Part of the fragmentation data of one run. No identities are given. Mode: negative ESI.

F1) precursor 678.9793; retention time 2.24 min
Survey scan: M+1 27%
+++, over 40%: [166.992]
++, 10 to 40%: [90.896 99.120 168.795 271.340 314.985 469.965]

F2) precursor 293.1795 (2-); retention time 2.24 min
+++, over 40%: [96.959 293.179]
+, up to 10%: [57.219 58.629 59.559 60.706 63.108 77.389 92.995 104.463 146.113 193.159 217.189 229.028 242.986 249.187 252.989 272.997]

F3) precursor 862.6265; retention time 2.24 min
+++, over 40%: [60.986 213.014 522.012]
++, 10 to 40%: [69.067 142.180]

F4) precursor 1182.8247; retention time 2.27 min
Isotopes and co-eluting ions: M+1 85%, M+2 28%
+++, over 40%: [102.853 333.933 368.453 523.872 666.019 1032.002 1042.490 1159.606]

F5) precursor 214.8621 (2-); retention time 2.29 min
+++, over 40%: [166.992 194.987]
++, 10 to 40%: [59.632 60.988 60.991 128.994 153.127 167.007 195.005 197.116 220.262 234.178]

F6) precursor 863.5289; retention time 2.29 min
+++, over 40%: [215.025]
++, 10 to 40%: [60.927 72.040 105.946 213.014 236.129 299.827 392.795 435.020]
+, up to 10%: [80.899]

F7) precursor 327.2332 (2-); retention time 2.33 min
+++, over 40%: [60.988 216.833 283.243 302.180 306.980 327.232]
++, 10 to 40%: [50.361 58.153 59.013 61.721 97.581 109.346 163.539 206.862 214.947 250.169 264.012]

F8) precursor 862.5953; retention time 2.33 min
+++, over 40%: [200.776 213.014 218.962]

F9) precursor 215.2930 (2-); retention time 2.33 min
+++, over 40%: [125.872 166.992 194.987]
++, 10 to 40%: [60.901 77.555 113.328 114.927 115.720 122.893 128.995 140.385 144.151 157.862 186.897 195.005 217.994]

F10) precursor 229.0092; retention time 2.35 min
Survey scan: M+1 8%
+++, over 40%: [229.009]

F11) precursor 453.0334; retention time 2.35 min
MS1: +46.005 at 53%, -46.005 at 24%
+++, over 40%: [213.012 453.034]
++, 10 to 40%: [74.889 143.010 212.994 227.201]
+, up to 10%: [155.106]

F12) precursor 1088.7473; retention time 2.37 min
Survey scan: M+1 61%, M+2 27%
+++, over 40%: [155.082 197.131 215.182 215.208]
++, 10 to 40%: [109.867 141.067 302.226 302.323 601.202 639.574 805.992 866.314 893.624 957.905]

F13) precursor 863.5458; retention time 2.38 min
+++, over 40%: [60.985 60.988 129.142 213.014 386.071 446.404 832.270 849.431]

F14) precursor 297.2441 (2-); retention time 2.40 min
+++, over 40%: [297.244]
++, 10 to 40%: [279.233]
+, up to 10%: [53.770 72.428 101.513 108.201 169.123 181.524 183.011 184.556 218.970 251.243 256.984 276.991]

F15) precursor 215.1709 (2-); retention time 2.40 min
+++, over 40%: [166.993 194.987 218.965]
++, 10 to 40%: [54.120 56.098 60.636 71.092 108.886 116.995 120.057 120.892 122.893 125.872 128.996 150.813 186.898 195.006 212.438]

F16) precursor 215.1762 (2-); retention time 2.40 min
+++, over 40%: [166.992 194.987]
++, 10 to 40%: [57.387 60.691 89.343 109.400 125.873 128.995 169.787 195.006 207.672 217.454 217.478]

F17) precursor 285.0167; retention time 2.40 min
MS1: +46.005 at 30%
+++, over 40%: [257.022]
++, 10 to 40%: [216.989 244.983 264.990]
+, up to 10%: [58.085 166.994 182.108]

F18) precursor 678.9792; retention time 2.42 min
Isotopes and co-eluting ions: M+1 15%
+++, over 40%: [166.992 217.050 217.074]
++, 10 to 40%: [243.740 314.985 435.339]

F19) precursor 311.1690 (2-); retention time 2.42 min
+++, over 40%: [311.169]
+, up to 10%: [54.199 55.747 60.184 63.624 91.667 183.011 184.019 217.320 234.925 250.995 290.983 325.683]

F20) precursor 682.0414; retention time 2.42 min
+++, over 40%: [60.986 213.016 453.033]
++, 10 to 40%: [121.048 239.015 413.359]

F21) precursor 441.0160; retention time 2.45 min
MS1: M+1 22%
+++, over 40%: [441.016]
+, up to 10%: [83.040 96.959 286.341 372.169]

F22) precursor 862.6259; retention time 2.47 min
+++, over 40%: [213.014 217.169 217.193 599.398 647.248]

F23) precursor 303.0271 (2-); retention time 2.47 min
+++, over 40%: [257.021]
++, 10 to 40%: [59.013 60.990 79.956 176.743 205.196 216.989 217.178 254.988 259.243 262.993 282.978]
+, up to 10%: [97.319]

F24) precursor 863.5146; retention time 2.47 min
+++, over 40%: [215.116]
++, 10 to 40%: [60.905 213.015 219.852 368.805 721.018]

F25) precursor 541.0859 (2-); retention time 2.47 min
+++, over 40%: [213.014 215.102 497.096]
++, 10 to 40%: [60.903 77.449 92.121 116.461 123.281 296.267 371.456]
+, up to 10%: [51.935]

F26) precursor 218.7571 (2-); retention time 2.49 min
+++, over 40%: [60.990 170.987 178.992 198.982 198.999]
++, 10 to 40%: [58.124 60.988 63.628 65.721 68.744 69.178 96.807 130.608 154.992 179.010 190.799 190.960 190.991]

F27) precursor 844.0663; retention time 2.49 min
+++, over 40%: [60.986 755.880]
++, 10 to 40%: [61.020 106.038 645.547]

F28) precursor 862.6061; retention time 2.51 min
+++, over 40%: [215.111 215.137]
++, 10 to 40%: [60.904 61.041 210.064 213.013 269.329 301.886 302.189 305.120 415.270 466.958]

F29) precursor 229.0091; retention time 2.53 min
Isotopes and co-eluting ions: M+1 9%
+++, over 40%: [229.009]

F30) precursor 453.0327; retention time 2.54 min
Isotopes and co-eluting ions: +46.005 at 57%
+++, over 40%: [213.013 453.034]
++, 10 to 40%: [52.028 143.010 193.003 247.832 268.985]
+, up to 10%: [273.326]

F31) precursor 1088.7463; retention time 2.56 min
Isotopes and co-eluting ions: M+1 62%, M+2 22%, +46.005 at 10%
+++, over 40%: [110.991 143.117 155.082 197.129 476.204 556.660 719.024 1088.740]

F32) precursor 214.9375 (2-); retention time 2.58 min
+++, over 40%: [166.992 194.986]
++, 10 to 40%: [59.323 60.637 66.514 72.023 116.995 118.067 122.265 122.893 128.994 153.127 166.448 174.265 178.920 186.897 193.367 195.005 197.118 218.948 218.970]

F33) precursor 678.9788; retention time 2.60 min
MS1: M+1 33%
+++, over 40%: [166.991]
++, 10 to 40%: [51.007 112.985 137.141 314.984]

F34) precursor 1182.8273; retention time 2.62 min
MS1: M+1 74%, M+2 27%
+++, over 40%: [113.888 302.189 322.027 350.083 509.021 710.959]

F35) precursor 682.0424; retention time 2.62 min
+++, over 40%: [60.986 453.033]
++, 10 to 40%: [82.870 89.978 156.033 557.444]

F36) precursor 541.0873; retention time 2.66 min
+++, over 40%: [213.015 214.931 497.097]
++, 10 to 40%: [60.954 60.957 272.775 511.742]

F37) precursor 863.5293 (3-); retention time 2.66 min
+++, over 40%: [217.355 435.027]

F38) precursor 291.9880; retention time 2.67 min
+++, over 40%: [228.025 291.987]
+, up to 10%: [228.001 228.051]

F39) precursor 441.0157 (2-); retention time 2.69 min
+++, over 40%: [441.017]
++, 10 to 40%: [60.705 217.168 217.192]
+, up to 10%: [55.803 59.588 67.455 71.188 132.220 141.890 152.477 203.610]

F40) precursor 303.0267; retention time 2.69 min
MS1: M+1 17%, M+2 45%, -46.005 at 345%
+++, over 40%: [257.021]
++, 10 to 40%: [51.958 124.891 216.989 217.160 217.185 254.986 282.981 293.049]

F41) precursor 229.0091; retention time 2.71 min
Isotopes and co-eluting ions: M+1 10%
+++, over 40%: [229.009]

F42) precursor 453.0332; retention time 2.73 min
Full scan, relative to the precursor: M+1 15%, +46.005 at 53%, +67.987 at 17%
+++, over 40%: [213.014 453.033]
++, 10 to 40%: [60.990 111.081 143.010 302.248]
+, up to 10%: [60.928 94.940 302.182]

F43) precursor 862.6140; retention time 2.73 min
+++, over 40%: [60.985 60.989 75.064 260.792 416.743 423.937 617.445]

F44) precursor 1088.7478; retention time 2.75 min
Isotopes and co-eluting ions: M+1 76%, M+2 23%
+++, over 40%: [155.082 197.130 215.151 215.177]
++, 10 to 40%: [103.998 110.936 285.302 286.239 979.500 983.316]

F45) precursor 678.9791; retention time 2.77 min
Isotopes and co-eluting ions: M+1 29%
+++, over 40%: [60.986 166.992]
++, 10 to 40%: [156.118 189.939 542.872]

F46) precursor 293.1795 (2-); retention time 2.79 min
+++, over 40%: [96.959 293.180]
+, up to 10%: [60.710 62.548 72.004 90.568 103.119 131.619 169.286 193.160 217.054 229.028 249.187 252.990 272.995]

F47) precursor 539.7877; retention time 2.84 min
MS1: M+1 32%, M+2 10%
+++, over 40%: [60.745 216.527]
++, 10 to 40%: [53.988 62.796 85.361 100.922 195.350]

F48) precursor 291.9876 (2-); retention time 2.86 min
+++, over 40%: [228.025 291.987]
+, up to 10%: [60.988 60.991 102.298 110.817 137.161 178.098 184.157 228.005 302.239]

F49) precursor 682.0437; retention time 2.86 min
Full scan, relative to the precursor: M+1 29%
+++, over 40%: [60.987 213.014 290.876 302.191 453.033]
++, 10 to 40%: [94.104 150.154 297.209 649.109 682.039]

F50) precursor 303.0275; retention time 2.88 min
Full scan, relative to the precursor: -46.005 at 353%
+++, over 40%: [217.168 257.021]
++, 10 to 40%: [74.881 79.956 216.989 231.819 282.978 295.104]

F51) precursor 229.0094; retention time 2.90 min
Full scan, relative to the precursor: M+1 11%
+++, over 40%: [229.009]

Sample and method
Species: Mus musculus
MS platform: Thermo Q Exactive HF-X Orbitrap
Preparation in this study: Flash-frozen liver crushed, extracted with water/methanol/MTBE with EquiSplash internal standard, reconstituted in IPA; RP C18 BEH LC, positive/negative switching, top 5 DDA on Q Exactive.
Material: liver
Strain: C57BL/6J
Method: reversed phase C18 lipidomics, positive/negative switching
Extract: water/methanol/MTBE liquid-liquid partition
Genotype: wild type
Project: p53 K316P mutation results in increased liver triglyceride levels and increased rates of de novo lipogenesis.
Accession: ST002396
